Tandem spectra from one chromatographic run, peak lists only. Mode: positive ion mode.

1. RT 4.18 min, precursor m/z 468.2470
over 40%	468.249
10 to 40%	156.076
up to 10%	110.077 / 131.086 / 150.092 / 257.191 / 270.193 / 285.180 / 347.184 / 359.222 / 375.207 / 422.237 / 429.260 / 429.289 / 449.237 / 450.226 / 466.231 / 466.302

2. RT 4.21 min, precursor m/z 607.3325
over 40%	607.340
10 to 40%	180.100 / 301.151 / 303.170 / 315.129 / 484.246 / 605.300 / 605.375
up to 10%	208.067 / 211.151 / 245.121 / 279.143 / 299.135 / 301.121 / 303.141 / 316.137 / 327.165 / 482.226

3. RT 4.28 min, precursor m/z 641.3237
over 40%	641.324
10 to 40%	516.315
up to 10%	132.082 / 197.130 / 237.168 / 244.127 / 257.172 / 297.183 / 343.164 / 344.179 / 467.233 / 468.246 / 517.306 / 542.248 / 593.329 / 638.382 / 639.356 / 639.404

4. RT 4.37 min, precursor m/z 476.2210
over 40%	117.037 / 213.121 / 214.089 / 361.154 / 476.217
10 to 40%	86.098 / 116.070 / 186.094 / 187.097 / 195.114 / 269.189 / 297.184 / 315.198 / 456.317 / 457.336 / 473.292 / 474.167 / 474.348

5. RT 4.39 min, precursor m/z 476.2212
over 40%	117.036 / 214.087 / 361.155 / 476.219
10 to 40%	186.096 / 213.121 / 215.091 / 315.186 / 315.209 / 333.160 / 474.294
up to 10%	187.095 / 216.087 / 313.174 / 331.169 / 362.160 / 456.207 / 474.185

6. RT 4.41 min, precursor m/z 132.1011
over 40%	86.097 / 132.105
10 to 40%	113.963
up to 10%	90.059

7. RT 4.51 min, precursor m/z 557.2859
over 40%	289.139 / 557.284
10 to 40%	148.002 / 290.147 / 536.239 / 554.249 / 555.246 / 555.317
up to 10%	150.050 / 153.092 / 180.098 / 206.083 / 319.183 / 373.199 / 396.190 / 498.203 / 500.224 / 518.220

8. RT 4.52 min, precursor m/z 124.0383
over 40%	124.039
up to 10%	78.037

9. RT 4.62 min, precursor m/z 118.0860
over 40%	118.085
10 to 40%	100.076 / 105.511

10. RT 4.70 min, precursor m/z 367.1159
over 40%	367.119
10 to 40%	159.119 / 167.106 / 349.200 / 351.241 / 365.192 / 365.228
up to 10%	76.042 / 232.073 / 252.207 / 284.168 / 289.212 / 301.151 / 311.055 / 320.137 / 323.136 / 330.674 / 348.213

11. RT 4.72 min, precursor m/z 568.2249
over 40%	411.220 / 527.199 / 545.210
10 to 40%	355.260 / 393.211 / 412.232 / 429.229 / 430.240 / 447.241 / 465.259 / 509.194 / 528.203 / 546.207 / 547.223 / 565.374 / 566.360
up to 10%	394.217 / 448.247

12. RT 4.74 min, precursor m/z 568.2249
over 40%	527.198 / 545.208
10 to 40%	393.208 / 411.215 / 429.229 / 447.237 / 546.210 / 565.374
up to 10%	303.168 / 412.218 / 430.232 / 465.251 / 469.298 / 487.302 / 528.195 / 529.208 / 547.216 / 566.375

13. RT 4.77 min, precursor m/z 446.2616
over 40%	446.263
10 to 40%	349.211
up to 10%	131.086 / 135.115 / 145.100 / 169.099 / 185.095 / 197.130 / 218.114 / 236.124 / 247.169 / 251.143 / 271.204 / 355.258 / 399.180 / 413.308 / 444.206 / 444.276

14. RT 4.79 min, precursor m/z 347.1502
over 40%	165.090 / 245.082 / 301.143
10 to 40%	166.092 / 221.150 / 246.083 / 329.141 / 347.154
up to 10%	86.970 / 125.061 / 180.100 / 211.095 / 269.187 / 289.078 / 291.091 / 302.149 / 315.195 / 345.196

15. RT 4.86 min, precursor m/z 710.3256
over 40%	369.133
10 to 40%	347.152 / 370.136
up to 10%	110.072 / 165.091 / 211.094 / 245.085 / 269.080 / 301.146 / 302.149 / 313.074 / 348.150 / 363.175 / 364.174 / 373.273 / 375.210

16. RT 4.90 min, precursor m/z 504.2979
over 40%	130.049
10 to 40%	501.333 / 502.343 / 504.295
up to 10%	118.038 / 131.053 / 197.128 / 216.140 / 281.210 / 339.240 / 348.126 / 357.240 / 373.209 / 373.271 / 408.305 / 483.231 / 501.253 / 502.275

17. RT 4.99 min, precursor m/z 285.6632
over 40%	215.117 / 224.126 / 233.129 / 242.134 / 251.139 / 260.146 / 263.148 / 272.153
10 to 40%	159.116 / 161.131 / 171.083 / 206.111 / 223.116 / 224.840 / 254.141 / 274.152 / 283.160 / 284.159

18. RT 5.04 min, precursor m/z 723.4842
over 40%	315.194 / 355.263 / 373.272
10 to 40%	269.189 / 299.163 / 316.195 / 317.208 / 356.266 / 374.275 / 391.284
up to 10%	159.116 / 195.113 / 251.178 / 297.184 / 337.253 / 392.286 / 409.298 / 723.480

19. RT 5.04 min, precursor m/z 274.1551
over 40%	84.046 / 118.067 / 137.131 / 173.094 / 211.158 / 213.109 / 223.104 / 224.137 / 237.079 / 241.186 / 242.133 / 251.779 / 257.155 / 258.106 / 260.146 / 262.839 / 269.104 / 272.151

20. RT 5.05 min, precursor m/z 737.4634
over 40%	355.261 / 356.264 / 373.272
10 to 40%	159.116 / 269.185 / 283.166 / 284.168 / 315.195 / 329.171 / 331.189 / 374.274 / 391.282 / 593.332 / 737.468
up to 10%	313.181 / 371.257 / 375.278 / 392.284

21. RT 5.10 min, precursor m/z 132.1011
over 40%	86.097 / 132.103
10 to 40%	122.016
up to 10%	100.944

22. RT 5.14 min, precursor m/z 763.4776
over 40%	355.186
10 to 40%	337.177 / 355.259 / 356.191
up to 10%	161.131 / 356.263 / 373.276 / 374.275 / 429.224 / 429.260 / 430.266 / 431.211 / 431.283 / 431.306 / 432.307 / 433.262 / 761.450 / 763.471

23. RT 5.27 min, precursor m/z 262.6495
over 40%	224.121
10 to 40%	97.996 / 137.064 / 149.132 / 167.049 / 187.088 / 199.073 / 213.092 / 215.163 / 219.139 / 233.094 / 237.126 / 242.136 / 243.098 / 243.149 / 251.140 / 253.833 / 261.102

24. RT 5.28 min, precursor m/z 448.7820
over 40%	355.262 / 437.276 / 446.273 / 447.264
10 to 40%	145.065 / 147.118 / 189.136 / 224.124 / 271.210 / 389.207 / 398.225 / 419.267 / 428.268 / 429.226 / 429.302 / 431.308 / 446.776 / 447.205

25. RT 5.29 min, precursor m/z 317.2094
over 40%	299.193 / 317.206
10 to 40%	145.097 / 173.126 / 183.113 / 188.015 / 241.186 / 253.190 / 269.183 / 271.202 / 284.149 / 287.205 / 292.165 / 293.144 / 298.270 / 301.212 / 309.195 / 315.192

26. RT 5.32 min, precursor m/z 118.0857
over 40%	118.083
10 to 40%	106.018
up to 10%	96.010

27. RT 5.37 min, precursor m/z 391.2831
over 40%	161.132 / 337.252 / 353.248 / 355.263 / 356.258 / 371.255 / 373.274 / 389.267
10 to 40%	81.071 / 135.115 / 141.125 / 145.100 / 147.117 / 159.116 / 185.131 / 335.236 / 374.281 / 389.193

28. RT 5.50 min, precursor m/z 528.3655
over 40%	526.348 / 528.368
up to 10%	99.045 / 195.110 / 209.128 / 210.142 / 235.156 / 343.174 / 357.277 / 361.238 / 411.286 / 429.303 / 490.346 / 507.316 / 510.363 / 525.289 / 525.340 / 526.245

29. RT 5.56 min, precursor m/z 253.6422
over 40%	224.123 / 242.137
10 to 40%	93.071 / 109.105 / 113.964 / 120.093 / 143.052 / 157.013 / 159.119 / 161.068 / 167.034 / 186.088 / 206.115 / 215.121 / 225.131 / 233.129 / 238.148 / 251.136

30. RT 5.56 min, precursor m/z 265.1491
over 40%	215.119 / 224.124 / 233.127 / 242.134 / 254.145 / 263.148
10 to 40%	117.071 / 165.094 / 166.077 / 169.072 / 170.078 / 183.084 / 196.091 / 206.111 / 225.128 / 245.134 / 251.135
up to 10%	192.090

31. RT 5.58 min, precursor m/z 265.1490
over 40%	224.123 / 233.128 / 242.135
10 to 40%	206.114 / 215.116 / 225.123 / 245.136 / 251.140 / 254.143 / 263.149
up to 10%	105.071 / 107.089 / 159.033 / 169.069 / 254.116 / 255.148 / 260.162 / 265.148

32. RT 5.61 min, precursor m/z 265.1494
over 40%	215.116 / 224.124 / 233.127 / 242.133 / 263.149
10 to 40%	119.091 / 131.085 / 171.091 / 179.084 / 206.112 / 225.121 / 226.122 / 232.858 / 233.184 / 249.109 / 251.135 / 254.143
up to 10%	223.112

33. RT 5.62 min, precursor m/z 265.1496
over 40%	215.116 / 224.122 / 233.127 / 242.132 / 254.144
10 to 40%	83.087 / 175.028 / 196.093 / 206.112 / 224.817 / 225.126 / 251.142 / 263.147
up to 10%	173.129 / 189.170 / 209.039 / 212.040 / 254.201

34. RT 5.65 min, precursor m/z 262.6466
over 40%	206.112 / 215.122 / 224.126 / 233.129 / 242.128
10 to 40%	107.086 / 123.120 / 169.092 / 170.078 / 183.169 / 213.084 / 224.105 / 226.824 / 244.020 / 246.109 / 250.116 / 251.136 / 261.138

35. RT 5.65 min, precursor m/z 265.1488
over 40%	215.120 / 224.127 / 233.128 / 254.141
10 to 40%	105.071 / 150.059 / 183.081 / 184.091 / 189.087 / 207.101 / 211.115 / 225.130 / 234.131 / 241.074 / 242.125 / 251.138 / 253.877 / 263.152

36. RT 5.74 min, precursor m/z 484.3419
over 40%	484.341
up to 10%	133.100 / 149.134 / 162.108 / 175.151 / 335.196 / 336.197 / 337.205 / 343.208 / 353.198 / 403.341 / 413.302 / 432.311 / 443.246 / 446.308 / 463.267 / 464.285 / 482.270

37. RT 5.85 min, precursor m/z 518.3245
over 40%	518.327
up to 10%	131.089 / 185.133 / 199.156 / 203.048 / 244.129 / 365.139 / 383.323 / 431.244 / 449.260 / 461.305 / 467.272 / 472.315 / 473.327 / 495.190 / 495.261 / 499.284 / 516.261

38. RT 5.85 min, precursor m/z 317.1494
over 40%	180.101
10 to 40%	124.073 / 126.093 / 162.059 / 214.071 / 240.055 / 242.069 / 271.198 / 273.218 / 303.174 / 304.166
up to 10%	131.030 / 137.058 / 168.107 / 178.051 / 199.149 / 280.245 / 299.094

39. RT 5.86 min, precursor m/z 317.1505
over 40%	137.058 / 180.100
10 to 40%	124.077 / 135.113 / 151.077 / 167.087 / 169.107 / 179.098 / 222.047 / 223.048 / 240.054 / 242.069 / 258.056 / 271.202 / 301.214 / 303.167 / 307.717 / 315.195

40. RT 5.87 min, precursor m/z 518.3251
over 40%	518.325
up to 10%	172.110 / 203.047 / 285.125 / 325.166 / 337.194 / 347.127 / 450.250 / 454.303 / 495.194 / 495.261 / 501.304 / 502.324 / 503.305 / 515.240 / 515.351 / 516.352 / 516.394

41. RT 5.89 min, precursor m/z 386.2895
over 40%	386.293
10 to 40%	145.102 / 149.098 / 157.099 / 199.153 / 203.144 / 210.134 / 215.137 / 235.152 / 244.188 / 261.180 / 303.178 / 304.194 / 335.238 / 353.244 / 369.249 / 371.257 / 384.260

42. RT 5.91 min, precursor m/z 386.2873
over 40%	122.069 / 122.969 / 131.085 / 133.101 / 158.102 / 171.114 / 202.122 / 219.144 / 294.219 / 305.248 / 307.266 / 318.139 / 339.179 / 344.217 / 353.247 / 369.240 / 371.248 / 384.337

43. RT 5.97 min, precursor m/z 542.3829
over 40%	542.380
10 to 40%	162.111
up to 10%	195.113 / 243.078 / 251.155 / 307.261 / 335.204 / 415.274 / 433.866 / 478.373 / 498.496 / 498.997 / 503.351 / 507.498 / 539.314 / 539.375 / 540.293 / 540.347

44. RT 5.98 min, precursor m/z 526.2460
over 40%	197.080
10 to 40%	199.150 / 279.234 / 524.303 / 526.244
up to 10%	95.088 / 165.137 / 182.056 / 205.157 / 221.076 / 237.113 / 263.128 / 276.118 / 412.255 / 447.274 / 507.327 / 523.306 / 523.375

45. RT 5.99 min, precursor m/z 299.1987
over 40%	299.200
10 to 40%	86.098 / 95.086 / 107.085 / 119.084 / 121.099 / 133.066 / 145.099 / 147.118 / 165.162 / 180.101 / 197.124 / 200.111 / 224.160 / 256.152 / 279.239 / 280.239 / 285.191

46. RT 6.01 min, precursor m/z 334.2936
over 40%	334.290
10 to 40%	129.068 / 145.099 / 173.133 / 201.072 / 204.056 / 207.175 / 210.149 / 210.893 / 223.040 / 229.077 / 242.089 / 243.171 / 251.115 / 269.205 / 279.229 / 289.221 / 317.290

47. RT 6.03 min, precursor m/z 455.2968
over 40%	455.299
10 to 40%	453.188
up to 10%	145.098 / 174.129 / 185.140 / 197.191 / 223.131 / 227.179 / 343.132 / 349.162 / 361.231 / 379.203 / 409.219 / 417.302 / 437.187 / 453.234 / 453.269 / 453.307

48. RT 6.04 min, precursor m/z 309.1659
over 40%	309.166
10 to 40%	123.081 / 123.116 / 136.070 / 159.112 / 307.191 / 307.263
up to 10%	85.067 / 198.041 / 246.145 / 254.110 / 258.143 / 261.108 / 264.165 / 277.152 / 278.143 / 284.177 / 293.105

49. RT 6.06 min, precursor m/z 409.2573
over 40%	271.221 / 409.255
10 to 40%	95.090 / 119.087 / 133.100 / 135.077 / 183.117 / 189.161 / 198.087 / 199.073 / 201.900 / 220.025 / 371.300 / 373.275 / 388.719 / 391.240 / 393.333 / 407.273

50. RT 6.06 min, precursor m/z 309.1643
over 40%	309.164
10 to 40%	81.073 / 93.073 / 147.113 / 150.103 / 156.086 / 161.882 / 177.121 / 182.054 / 189.130 / 197.152 / 244.211 / 249.225 / 270.144 / 291.145 / 293.185 / 293.212 / 307.258

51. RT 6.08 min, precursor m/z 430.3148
over 40%	430.315
10 to 40%	81.069 / 133.063 / 137.046 / 195.173 / 428.275
up to 10%	95.087 / 109.100 / 129.102 / 161.095 / 196.174 / 217.161 / 297.128 / 407.222 / 413.277 / 413.300 / 414.313 / 415.326

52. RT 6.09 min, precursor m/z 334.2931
over 40%	334.290
10 to 40%	90.057 / 95.050 / 106.081 / 119.085 / 125.094 / 140.074 / 201.132 / 205.121 / 215.153 / 223.116 / 226.097 / 245.188 / 289.206 / 299.165 / 299.201 / 301.079 / 316.281

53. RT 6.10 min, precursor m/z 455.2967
over 40%	455.297
10 to 40%	159.114 / 453.188 / 453.241
up to 10%	81.072 / 135.080 / 145.100 / 158.098 / 187.111 / 199.150 / 203.150 / 259.163 / 261.117 / 420.311 / 437.243 / 440.288 / 452.233 / 453.301

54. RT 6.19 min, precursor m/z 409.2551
over 40%	409.254
10 to 40%	133.099 / 163.143 / 169.105 / 271.227 / 273.177 / 287.200 / 322.136 / 373.275 / 389.265 / 391.291 / 407.238 / 407.265
up to 10%	110.014 / 189.163 / 213.123 / 309.251 / 367.364

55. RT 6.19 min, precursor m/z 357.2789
over 40%	357.275
10 to 40%	105.076 / 109.101 / 131.085 / 133.103 / 135.115 / 147.119 / 153.097 / 175.146 / 181.125 / 207.142 / 215.175 / 232.125 / 292.190 / 323.279 / 339.231 / 355.164 / 355.258

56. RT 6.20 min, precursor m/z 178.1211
over 40%	178.120
10 to 40%	91.054 / 109.036
up to 10%	119.045 / 120.084 / 148.082 / 149.008 / 167.028

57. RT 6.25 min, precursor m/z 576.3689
over 40%	576.367
up to 10%	157.102 / 172.111 / 215.178 / 218.120 / 232.133 / 275.202 / 276.202 / 287.207 / 378.258 / 557.318 / 559.364 / 560.321 / 573.329 / 574.248 / 574.286 / 574.324 / 574.352

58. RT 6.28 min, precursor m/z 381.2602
over 40%	381.258
10 to 40%	379.251
up to 10%	95.083 / 145.100 / 151.036 / 157.110 / 159.119 / 197.132 / 201.172 / 252.212 / 263.135 / 285.276 / 301.218 / 335.246 / 338.078 / 347.328 / 368.011 / 379.324

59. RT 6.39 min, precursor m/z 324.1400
over 40%	155.033 / 324.141
10 to 40%	95.083 / 98.960 / 123.115 / 124.124 / 151.148 / 160.125 / 166.084 / 202.099 / 221.071 / 255.150 / 256.245 / 277.144 / 277.212 / 300.156 / 307.273 / 322.267

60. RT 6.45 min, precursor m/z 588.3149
over 40%	188.092 / 285.240 / 588.315
10 to 40%	122.061 / 135.118 / 140.070 / 152.069 / 206.099 / 286.070 / 286.247 / 486.258 / 504.277 / 505.279 / 552.283 / 570.306 / 586.275 / 586.336
up to 10%	180.105

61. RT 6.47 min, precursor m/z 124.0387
over 40%	124.039
up to 10%	84.037

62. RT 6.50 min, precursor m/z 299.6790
over 40%	247.142 / 256.149 / 265.156
10 to 40%	145.101 / 161.129 / 206.118 / 215.120 / 224.123 / 229.135 / 232.142 / 238.141 / 257.147 / 266.159 / 268.157 / 275.167 / 277.162 / 280.261 / 286.168

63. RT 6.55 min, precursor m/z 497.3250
over 40%	465.304 / 474.310
10 to 40%	383.293 / 415.771 / 424.273 / 429.230 / 438.287 / 438.794 / 447.299 / 457.262 / 459.314 / 465.802 / 474.812 / 475.272 / 493.282 / 495.327
up to 10%	447.786 / 475.320

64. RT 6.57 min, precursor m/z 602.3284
over 40%	299.257 / 602.331
10 to 40%	300.260 / 304.080 / 584.317
up to 10%	188.091 / 220.032 / 268.056 / 286.070 / 305.083 / 518.286 / 519.289 / 521.277 / 566.310 / 585.322 / 599.253 / 599.322 / 600.364

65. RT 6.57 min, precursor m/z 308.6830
over 40%	81.070 / 95.086 / 109.099 / 111.081 / 129.092 / 131.086 / 137.135 / 154.990 / 161.129 / 191.140 / 214.092 / 228.116 / 245.220 / 259.131 / 261.222 / 286.168 / 289.156 / 298.153

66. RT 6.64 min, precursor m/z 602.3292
over 40%	299.256 / 602.329
10 to 40%	188.088 / 300.262 / 518.293 / 566.309 / 584.314
up to 10%	152.070 / 170.080 / 189.101 / 206.097 / 220.036 / 268.060 / 286.070 / 304.077 / 500.278 / 519.296 / 567.302

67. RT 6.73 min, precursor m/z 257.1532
over 40%	225.130 / 234.140 / 246.149
10 to 40%	79.054 / 117.073 / 131.000 / 170.075 / 182.067 / 184.068 / 184.094 / 191.107 / 197.105 / 209.814 / 217.074 / 243.144 / 245.720 / 249.148 / 255.154

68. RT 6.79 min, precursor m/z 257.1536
over 40%	225.132 / 234.139
10 to 40%	91.060 / 109.100 / 134.999 / 136.929 / 144.060 / 161.071 / 170.079 / 177.081 / 178.092 / 179.135 / 196.144 / 216.124 / 216.776 / 223.059 / 237.147 / 240.273

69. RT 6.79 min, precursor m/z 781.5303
over 40%	307.262 / 357.278
10 to 40%	308.268 / 358.282 / 375.287
up to 10%	121.102 / 130.051 / 177.130 / 215.174 / 221.152 / 235.168 / 261.219 / 262.228 / 308.243 / 309.267 / 391.262 / 393.299 / 767.576

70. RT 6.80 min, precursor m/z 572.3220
over 40%	158.079 / 299.258 / 518.286 / 572.318
10 to 40%	140.072 / 162.112 / 176.091 / 214.068 / 220.035 / 300.260 / 519.288 / 536.292 / 554.315
up to 10%	86.062 / 159.082 / 307.259 / 500.279 / 570.403

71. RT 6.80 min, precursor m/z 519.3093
over 40%	264.266 / 501.296 / 517.385
10 to 40%	252.266 / 471.290 / 502.301 / 516.377 / 517.314
up to 10%	124.037 / 184.073 / 202.015 / 237.050 / 277.225 / 299.259 / 312.141 / 397.232 / 449.249 / 483.296

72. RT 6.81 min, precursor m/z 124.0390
over 40%	124.038
10 to 40%	123.057 / 124.060 / 124.087
up to 10%	123.091

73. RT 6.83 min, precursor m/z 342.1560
over 40%	342.155
10 to 40%	235.109 / 238.110 / 275.128 / 312.145 / 324.152
up to 10%	119.087 / 121.098 / 267.257 / 271.124 / 283.259 / 289.124 / 301.133 / 311.674 / 323.240 / 326.301 / 334.142 / 340.186

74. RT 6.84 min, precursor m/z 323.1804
over 40%	323.177
10 to 40%	107.088 / 154.936 / 169.121 / 304.196 / 321.247
up to 10%	133.109 / 165.066 / 172.120 / 204.091 / 224.141 / 251.201 / 256.162 / 261.064 / 262.254 / 270.126 / 303.130 / 321.197

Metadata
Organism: Mus musculus
Mass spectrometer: maXis
Preparation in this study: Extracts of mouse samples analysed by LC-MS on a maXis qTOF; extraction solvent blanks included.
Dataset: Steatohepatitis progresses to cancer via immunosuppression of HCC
